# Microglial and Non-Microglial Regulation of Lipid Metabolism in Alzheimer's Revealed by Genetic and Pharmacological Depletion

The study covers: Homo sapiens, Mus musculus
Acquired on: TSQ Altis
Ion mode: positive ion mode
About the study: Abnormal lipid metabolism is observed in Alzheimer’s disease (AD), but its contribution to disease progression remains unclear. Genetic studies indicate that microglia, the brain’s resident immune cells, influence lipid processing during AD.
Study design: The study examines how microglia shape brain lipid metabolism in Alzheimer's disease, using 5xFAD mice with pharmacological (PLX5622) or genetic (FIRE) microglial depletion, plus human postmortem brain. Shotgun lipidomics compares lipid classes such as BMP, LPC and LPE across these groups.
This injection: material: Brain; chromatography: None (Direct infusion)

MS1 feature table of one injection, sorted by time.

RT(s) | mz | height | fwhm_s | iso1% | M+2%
17 | 846.0 | 3.1e5 | 11 | - | -
18 | 860.6 | 8.8e5 | 6 | 53 | -
18 | 859.5 | 8.7e5 | 4 | - | -
18 | 638.9 | 4.6e5 | 11 | - | -
18 | 691.0 | 4.4e5 | 5 | - | -
18 | 869.8 | 4.3e5 | 4 | - | -
18 | 920.6 | 3.9e5 | 18 | - | -
18 | 932.5 | 3.3e5 | 4 | - | -
18 | 951.1 | 3.2e5 | 8 | - | -
18 | 854.9 | 3.2e5 | 10 | - | -
18 | 980.9 | 3.1e5 | 8 | - | -
18 | 972.0 | 3.1e5 | 9 | - | -
18 | 914.6 | 7.1e5 | 4 | 89 | -
18 | 943.2 | 4.0e5 | 13 | - | -
18 | 909.0 | 3.9e5 | 9 | - | -
18 | 974.6 | 3.0e5 | 5 | - | -
19 | 762.7 | 4.7e5 | 6 | - | -
19 | 610.0 | 5.1e5 | 6 | - | -
19 | 856.2 | 3.3e5 | 5 | - | -
19 | 984.1 | 3.1e5 | 15 | - | -
20 | 593.3 | 1.4e6 | 14 | - | -
20 | 594.4 | 1.3e6 | 6 | - | -
20 | 596.3 | 9.0e5 | 20 | - | -
20 | 603.2 | 6.5e5 | 3 | - | -
20 | 597.9 | 5.5e5 | 5 | - | -
20 | 907.1 | 4.3e5 | 3 | - | -
20 | 578.9 | 3.9e5 | 4 | - | -
20 | 879.1 | 3.5e5 | 8 | - | -
20 | 867.0 | 3.2e5 | 6 | - | -
20 | 686.5 | 5.9e5 | 9 | - | -
20 | 803.3 | 5.5e5 | 6 | - | -
20 | 612.8 | 4.8e5 | 4 | - | -
20 | 964.3 | 4.3e5 | 4 | - | -
20 | 963.3 | 3.9e5 | 14 | - | -
20 | 901.7 | 3.8e5 | 12 | - | -
20 | 904.1 | 3.4e5 | 9 | - | -
20 | 941.3 | 3.4e5 | 15 | - | -
20 | 940.3 | 3.3e5 | 11 | - | -
20 | 949.8 | 3.2e5 | 9 | - | -
21 | 748.7 | 5.7e5 | 6 | - | -
21 | 925.5 | 5.4e5 | 19 | - | -
21 | 827.7 | 4.3e5 | 5 | - | -
21 | 869.0 | 3.8e5 | 10 | - | -
21 | 703.9 | 3.4e5 | 6 | - | -
21 | 912.3 | 3.3e5 | 8 | - | -
21 | 986.6 | 3.1e5 | 15 | - | -
21 | 549.3 | 8.5e5 | 39 | - | -
21 | 642.9 | 5.6e5 | 7 | - | -
21 | 830.2 | 4.7e5 | 10 | - | -
21 | 852.9 | 4.7e5 | 11 | - | -
21 | 598.5 | 4.1e5 | 5 | - | -
21 | 874.4 | 3.9e5 | 7 | - | -
21 | 891.8 | 3.9e5 | 6 | - | -
21 | 688.9 | 3.7e5 | 10 | - | -
21 | 981.5 | 3.3e5 | 5 | - | -
21 | 995.5 | 3.3e5 | 20 | - | -
22 | 528.4 | 1.3e6 | 6 | - | -
22 | 747.7 | 5.1e5 | 3 | - | -
22 | 664.7 | 4.0e5 | 11 | - | -
22 | 959.9 | 3.6e5 | 18 | - | -
22 | 810.5 | 1.8e6 | 2 | - | -
22 | 536.2 | 5.1e5 | 21 | - | -
22 | 834.8 | 4.9e5 | 6 | - | -
22 | 883.5 | 4.7e5 | 31 | - | -
22 | 644.4 | 4.5e5 | 18 | - | -
22 | 717.7 | 4.0e5 | 4 | - | -
22 | 922.1 | 3.4e5 | 6 | - | -
23 | 516.3 | 1.1e6 | 7 | - | -
23 | 626.7 | 5.4e5 | 11 | - | -
23 | 850.6 | 1.0e6 | 9 | - | -
23 | 650.2 | 6.4e5 | 6 | - | -
23 | 598.8 | 5.0e5 | 3 | - | -
23 | 821.7 | 4.8e5 | 4 | - | -
23 | 689.9 | 4.8e5 | 6 | - | -
23 | 871.1 | 4.5e5 | 2 | - | -
23 | 875.2 | 4.3e5 | 3 | - | -
23 | 883.1 | 3.1e5 | 14 | - | -
24 | 652.6 | 5.8e5 | 10 | - | -
24 | 703.2 | 5.6e5 | 9 | - | -
24 | 691.2 | 4.7e5 | 7 | - | -
24 | 660.6 | 4.3e5 | 6 | - | -
24 | 896.0 | 3.9e5 | 7 | - | -
24 | 844.2 | 3.9e5 | 12 | - | -
24 | 998.9 | 3.5e5 | 12 | - | -
24 | 863.0 | 3.5e5 | 10 | - | -
24 | 670.4 | 7.9e5 | 16 | - | -
24 | 587.6 | 6.3e5 | 8 | - | -
24 | 735.7 | 5.5e5 | 8 | - | -
24 | 806.9 | 5.0e5 | 8 | - | -
24 | 991.5 | 4.8e5 | 6 | - | -
24 | 869.5 | 4.4e5 | 13 | - | -
24 | 989.6 | 4.2e5 | 6 | 86 | -
24 | 560.5 | 3.9e5 | 4 | - | -
24 | 583.5 | 3.7e5 | 5 | - | -
24 | 993.1 | 3.3e5 | 17 | - | -
25 | 655.5 | 6.1e5 | 21 | - | -
25 | 684.4 | 5.8e5 | 25 | - | -
25 | 935.7 | 4.4e5 | 24 | - | -
25 | 880.4 | 4.2e5 | 13 | - | -
25 | 941.6 | 4.0e5 | 24 | - | -
25 | 987.5 | 3.4e5 | 28 | 82 | -
25 | 977.4 | 3.1e5 | 10 | - | -
25 | 719.5 | 1.2e6 | 4 | - | -
25 | 844.6 | 5.0e5 | 19 | - | -
25 | 648.6 | 5.0e5 | 4 | - | -
25 | 835.9 | 4.7e5 | 3 | - | -
25 | 896.5 | 4.5e5 | 14 | - | -
25 | 924.5 | 4.0e5 | 17 | - | -
25 | 639.7 | 3.3e5 | 4 | - | -
25 | 997.3 | 3.2e5 | 11 | - | -
25 | 875.9 | 3.1e5 | 3 | - | -
25 | 888.1 | 3.0e5 | 5 | - | -
26 | 737.6 | 1.2e6 | 4 | - | -
26 | 745.1 | 6.4e5 | 5 | - | -
26 | 627.4 | 6.1e5 | 45 | - | -
26 | 750.0 | 5.4e5 | 5 | - | -
26 | 885.5 | 5.1e5 | 13 | - | -
26 | 884.7 | 4.3e5 | 19 | - | -
26 | 592.0 | 6.2e5 | 4 | - | -
26 | 596.1 | 5.0e5 | 9 | - | -
26 | 593.7 | 4.5e5 | 8 | - | -
26 | 957.4 | 3.8e5 | 28 | - | -
26 | 955.5 | 3.6e5 | 4 | 97 | -
26 | 847.0 | 3.3e5 | 4 | - | -
26 | 891.5 | 3.3e5 | 9 | - | -
27 | 943.7 | 8.4e5 | 6 | - | -
27 | 728.6 | 5.1e5 | 13 | - | -
27 | 878.3 | 4.2e5 | 17 | - | -
27 | 996.4 | 3.5e5 | 16 | - | -
27 | 932.3 | 3.4e5 | 4 | - | -
27 | 663.9 | 3.0e5 | 6 | - | -
27 | 820.5 | 1.3e6 | 3 | - | -
27 | 708.5 | 5.9e5 | 31 | - | -
27 | 665.0 | 5.2e5 | 10 | - | -
27 | 833.2 | 4.7e5 | 3 | - | -
27 | 729.1 | 3.7e5 | 6 | - | -
27 | 976.4 | 3.4e5 | 10 | - | -
27 | 893.9 | 3.3e5 | 5 | - | -
27 | 842.0 | 3.0e5 | 8 | - | -
28 | 553.2 | 1.0e6 | 11 | - | -
28 | 624.2 | 8.9e5 | 4 | - | -
28 | 623.3 | 6.5e5 | 7 | - | -
28 | 645.0 | 6.4e5 | 4 | - | -
28 | 825.4 | 6.1e5 | 18 | - | -
28 | 684.7 | 4.7e5 | 7 | - | -
28 | 833.9 | 4.4e5 | 3 | - | -
28 | 967.3 | 3.7e5 | 9 | - | -
28 | 975.5 | 3.3e5 | 36 | - | -
28 | 734.7 | 6.8e5 | 5 | - | -
28 | 616.6 | 6.4e5 | 3 | - | -
28 | 764.1 | 6.3e5 | 6 | - | -
28 | 747.1 | 5.3e5 | 5 | - | -
28 | 861.4 | 4.8e5 | 17 | - | -
28 | 699.8 | 4.1e5 | 6 | - | -
28 | 973.4 | 3.2e5 | 10 | - | -
28 | 905.9 | 3.0e5 | 4 | - | -
29 | 745.5 | 6.5e5 | 27 | - | -
29 | 599.3 | 6.1e5 | 40 | - | -
29 | 803.7 | 5.8e5 | 3 | - | -
29 | 534.3 | 5.3e5 | 24 | - | -
29 | 719.2 | 4.6e5 | 12 | - | -
29 | 714.0 | 3.8e5 | 6 | - | -
29 | 894.5 | 3.8e5 | 29 | - | -
29 | 942.9 | 3.7e5 | 12 | - | -
29 | 952.2 | 3.5e5 | 9 | - | -
29 | 906.3 | 3.4e5 | 14 | - | -
29 | 898.3 | 3.2e5 | 6 | - | -
29 | 866.1 | 3.0e5 | 5 | - | -
29 | 899.5 | 4.2e5 | 19 | - | -
30 | 821.0 | 4.4e5 | 3 | - | -
30 | 871.6 | 3.9e5 | 14 | - | -
30 | 715.0 | 3.8e5 | 5 | - | -
30 | 853.3 | 3.4e5 | 7 | - | -
30 | 877.1 | 3.1e5 | 13 | - | -
30 | 737.6 | 1.1e6 | 4 | - | -
30 | 909.5 | 4.9e5 | 15 | 83 | -
30 | 911.9 | 4.1e5 | 8 | - | -
30 | 708.2 | 4.0e5 | 6 | - | -
31 | 632.5 | 1.2e6 | 7 | - | -
31 | 615.6 | 5.7e5 | 9 | - | -
31 | 637.6 | 5.6e5 | 11 | - | -
31 | 857.6 | 5.3e5 | 10 | - | -
31 | 724.8 | 4.6e5 | 6 | - | -
31 | 881.3 | 4.1e5 | 13 | - | -
31 | 967.8 | 3.3e5 | 3 | - | -
31 | 982.0 | 3.2e5 | 11 | - | -
31 | 733.8 | 3.1e5 | 7 | - | -
31 | 995.8 | 3.1e5 | 13 | - | -
31 | 980.5 | 5.2e5 | 5 | - | -
31 | 806.0 | 4.8e5 | 5 | - | -
31 | 979.5 | 4.3e5 | 29 | - | -
31 | 897.0 | 4.1e5 | 10 | - | -
31 | 970.0 | 3.4e5 | 5 | - | -
32 | 524.2 | 6.6e5 | 19 | - | -
32 | 598.5 | 4.9e5 | 5 | - | -
32 | 666.7 | 4.3e5 | 4 | - | -
32 | 752.1 | 4.3e5 | 4 | - | -
32 | 604.6 | 3.9e5 | 4 | - | -
32 | 831.1 | 3.9e5 | 5 | - | -
32 | 567.7 | 3.8e5 | 3 | - | -
